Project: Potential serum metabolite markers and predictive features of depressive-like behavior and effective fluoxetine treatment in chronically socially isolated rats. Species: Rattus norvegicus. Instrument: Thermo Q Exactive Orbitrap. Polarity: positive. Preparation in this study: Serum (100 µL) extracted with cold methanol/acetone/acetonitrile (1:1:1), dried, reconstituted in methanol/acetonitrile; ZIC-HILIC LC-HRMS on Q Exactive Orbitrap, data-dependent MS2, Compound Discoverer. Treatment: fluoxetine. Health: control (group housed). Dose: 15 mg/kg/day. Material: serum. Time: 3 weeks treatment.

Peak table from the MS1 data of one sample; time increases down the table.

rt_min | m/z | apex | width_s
17.74 | 74.060 | 6.3e5 | 53
17.74 | 128.070 | 6.2e5 | 106
17.74 | 163.107 | 4.0e5 | 17
17.74 | 170.165 | 2.6e5 | 13
17.74 | 145.097 | 5.1e4 | 33
17.74 | 83.081 | 4.1e4 | 20
17.74 | 207.071 | 3.4e4 | 13
17.74 | 354.931 | 2.2e4 | 70
17.80 | 144.982 | 6.4e5 | 80
17.80 | 189.046 | 3.3e4 | 411
17.80 | 113.059 | 2.0e4 | 222
17.80 | 206.073 | 1.9e4 | 438
17.80 | 197.128 | 1.8e4 | 30
17.91 | 151.625 | 5.2e5 | 20
17.91 | 295.149 | 1.8e5 | 27
17.97 | 189.134 | 2.2e5 | 17
17.97 | 317.131 | 3.5e4 | 17
18.03 | 145.133 | 2.5e4 | 14
18.03 | 520.507 | 1.9e4 | 199
18.08 | 132.102 | 9.5e5 | 24
18.08 | 144.982 | 6.4e5 | 17
18.08 | 276.166 | 8.8e4 | 20
18.08 | 83.069 | 6.6e4 | 20
18.08 | 81.042 | 3.3e4 | 57
18.08 | 100.072 | 2.9e4 | 93
18.08 | 105.044 | 1.8e4 | 50
18.14 | 331.147 | 7.0e5 | 13
18.14 | 291.154 | 5.4e5 | 13
18.14 | 232.140 | 5.2e5 | 13
18.14 | 114.066 | 4.7e5 | 30
18.14 | 60.045 | 2.5e5 | 27
18.14 | 317.179 | 1.6e5 | 13
18.14 | 353.129 | 1.3e5 | 17
18.14 | 273.144 | 1.2e5 | 13
18.14 | 272.171 | 3.0e4 | 13
18.14 | 242.925 | 2.2e4 | 67
18.14 | 166.097 | 2.0e4 | 156
18.14 | 136.048 | 1.8e4 | 63
18.14 | 115.054 | 1.8e4 | 33
18.19 | 139.098 | 6.9e5 | 17
18.19 | 122.071 | 5.7e4 | 23
18.25 | 83.071 | 3.5e4 | 60
18.30 | 235.144 | 3.8e4 | 20
18.36 | 60.056 | 3.8e5 | 498
18.36 | 222.068 | 4.6e4 | 322
18.36 | 138.055 | 4.2e4 | 474
18.36 | 392.286 | 2.0e4 | 149
18.36 | 834.886 | 2.0e4 | 40
18.36 | 276.195 | 1.8e4 | 40
18.36 | 204.123 | 1.8e4 | 53
18.41 | 146.165 | 1.1e6 | 113
18.41 | 64.016 | 9.8e5 | 215
18.41 | 105.042 | 9.3e5 | 421
18.41 | 90.091 | 6.9e5 | 930
18.41 | 225.086 | 1.7e5 | 598
18.41 | 97.039 | 7.8e4 | 897
18.41 | 83.068 | 5.8e4 | 13
18.41 | 132.987 | 2.7e4 | 93
18.41 | 149.071 | 2.5e4 | 232
18.41 | 121.974 | 2.3e4 | 119
18.41 | 112.039 | 1.9e4 | 70
18.41 | 171.005 | 1.9e4 | 30
18.41 | 138.066 | 1.9e4 | 73
18.41 | 187.126 | 1.7e4 | 23
18.47 | 83.052 | 7.7e4 | 33
18.47 | 202.191 | 4.6e4 | 13
18.47 | 146.060 | 4.1e4 | 388
18.47 | 164.107 | 2.1e4 | 235
18.47 | 195.087 | 1.8e4 | 53
18.52 | 161.128 | 7.0e4 | 20
18.52 | 164.920 | 3.2e4 | 89
18.52 | 152.107 | 2.6e4 | 278
18.52 | 835.387 | 2.2e4 | 23
18.52 | 242.075 | 1.9e4 | 258
18.58 | 90.055 | 8.9e5 | 36
18.58 | 206.152 | 5.7e5 | 23
18.58 | 114.066 | 5.0e5 | 36
18.58 | 129.138 | 2.1e5 | 238
18.58 | 125.107 | 1.2e5 | 883
18.58 | 238.109 | 6.2e4 | 153
18.58 | 89.079 | 5.2e4 | 602
18.58 | 246.155 | 4.8e4 | 13
18.58 | 88.050 | 4.5e4 | 625
18.58 | 239.097 | 4.3e4 | 262
18.58 | 82.945 | 3.3e4 | 139
18.58 | 202.122 | 2.3e4 | 568
18.58 | 165.046 | 2.3e4 | 225
18.58 | 257.303 | 2.0e4 | 129
18.63 | 132.102 | 1.0e6 | 53
18.63 | 84.081 | 9.7e5 | 40
18.63 | 130.159 | 5.3e5 | 26
18.63 | 215.125 | 3.6e4 | 149
18.63 | 123.091 | 3.5e4 | 43
18.63 | 163.133 | 2.1e4 | 77
18.63 | 148.935 | 1.9e4 | 103
18.69 | 130.134 | 2.4e5 | 17
18.69 | 156.149 | 2.3e5 | 17
18.69 | 107.967 | 5.0e4 | 99
18.69 | 172.144 | 4.4e4 | 53
18.69 | 238.115 | 2.7e4 | 361
18.69 | 151.086 | 2.6e4 | 123
18.74 | 154.990 | 1.6e6 | 13
18.74 | 138.995 | 8.3e5 | 13
18.74 | 110.020 | 6.4e5 | 13
18.74 | 139.988 | 4.7e5 | 13
18.74 | 224.011 | 4.6e5 | 13
18.74 | 180.989 | 3.7e5 | 13
18.74 | 141.958 | 3.5e5 | 13
18.74 | 196.016 | 2.9e5 | 13
18.74 | 181.988 | 2.8e5 | 13
18.74 | 181.014 | 2.3e5 | 13
18.74 | 155.974 | 2.1e5 | 13
18.74 | 180.022 | 2.0e5 | 13
18.74 | 153.011 | 1.9e5 | 13
18.74 | 141.983 | 1.9e5 | 13
18.74 | 169.977 | 1.9e5 | 13
18.74 | 186.981 | 1.9e5 | 13
18.74 | 195.005 | 1.8e5 | 13
18.74 | 226.012 | 1.7e5 | 13
18.74 | 157.006 | 1.4e5 | 13
18.74 | 200.996 | 1.2e5 | 13
18.74 | 137.987 | 1.1e5 | 13
18.74 | 103.955 | 1.1e5 | 13
18.74 | 128.950 | 1.0e5 | 13
18.74 | 209.946 | 1.0e5 | 13
18.74 | 196.004 | 9.5e4 | 17
18.74 | 152.995 | 9.5e4 | 17
18.74 | 113.963 | 9.4e4 | 13
18.74 | 201.990 | 7.8e4 | 13
18.74 | 153.993 | 5.1e4 | 17
18.74 | 213.982 | 4.0e4 | 26
18.74 | 147.076 | 2.8e4 | 56
18.80 | 234.159 | 5.4e5 | 23
18.80 | 83.050 | 5.3e4 | 50
18.80 | 139.086 | 2.8e4 | 328
18.80 | 82.065 | 2.8e4 | 182
18.80 | 164.930 | 1.7e4 | 93
18.85 | 72.081 | 1.1e6 | 26
18.85 | 126.102 | 6.9e5 | 17
18.85 | 109.076 | 1.8e5 | 17
18.85 | 118.135 | 2.8e4 | 13
18.85 | 122.547 | 2.1e4 | 106
18.91 | 147.168 | 1.1e5 | 159
18.91 | 168.065 | 3.2e4 | 328
18.91 | 270.977 | 2.8e4 | 96
18.91 | 238.082 | 2.3e4 | 162
19.02 | 135.003 | 1.2e5 | 106
19.02 | 112.112 | 8.4e4 | 248
19.02 | 252.126 | 4.6e4 | 13
19.02 | 143.154 | 4.0e4 | 23
19.02 | 134.081 | 1.9e4 | 123
19.02 | 178.990 | 1.8e4 | 56
19.08 | 114.066 | 4.2e5 | 26
19.08 | 83.052 | 6.5e4 | 30
19.08 | 317.218 | 5.9e4 | 17
19.08 | 160.181 | 5.1e4 | 225
19.08 | 100.079 | 3.2e4 | 50
19.08 | 126.127 | 2.6e4 | 63
19.08 | 192.102 | 2.0e4 | 116
19.13 | 130.159 | 5.3e5 | 17
19.13 | 141.113 | 2.8e5 | 53
19.13 | 874.195 | 2.3e5 | 20
19.13 | 90.976 | 2.2e5 | 225
19.13 | 226.951 | 1.3e5 | 159
19.13 | 158.964 | 9.8e4 | 139
19.13 | 880.193 | 5.9e4 | 23
19.13 | 250.177 | 5.2e4 | 136
19.13 | 216.922 | 4.7e4 | 103
19.13 | 879.942 | 4.3e4 | 23
19.13 | 132.003 | 4.2e4 | 56
19.13 | 161.164 | 4.0e4 | 13
19.13 | 81.047 | 3.3e4 | 86
19.13 | 174.112 | 2.2e4 | 222
19.13 | 202.107 | 2.1e4 | 149
19.13 | 160.075 | 2.0e4 | 30
19.13 | 166.122 | 1.9e4 | 96
19.13 | 308.217 | 1.9e4 | 36
19.13 | 152.100 | 1.9e4 | 99
19.13 | 200.128 | 1.7e4 | 53
19.19 | 188.175 | 1.3e6 | 13
19.19 | 84.081 | 9.4e5 | 76
19.19 | 171.149 | 4.5e5 | 551
19.19 | 874.446 | 4.3e5 | 23
19.19 | 226.080 | 3.9e5 | 926
19.19 | 110.060 | 1.1e5 | 554
19.19 | 189.073 | 6.2e4 | 46
19.19 | 83.081 | 3.5e4 | 20
19.19 | 182.009 | 3.1e4 | 79
19.19 | 394.300 | 2.2e4 | 123
19.19 | 189.080 | 1.8e4 | 242
19.24 | 60.045 | 2.5e5 | 23
19.24 | 156.138 | 3.9e4 | 484
19.24 | 174.160 | 2.9e4 | 20
19.24 | 250.154 | 2.4e4 | 13
19.24 | 170.117 | 2.4e4 | 302
19.24 | 148.993 | 2.0e4 | 46
19.35 | 75.055 | 2.2e4 | 612
19.35 | 188.128 | 1.8e4 | 83
19.41 | 114.066 | 3.8e5 | 26
19.41 | 232.140 | 5.7e4 | 13
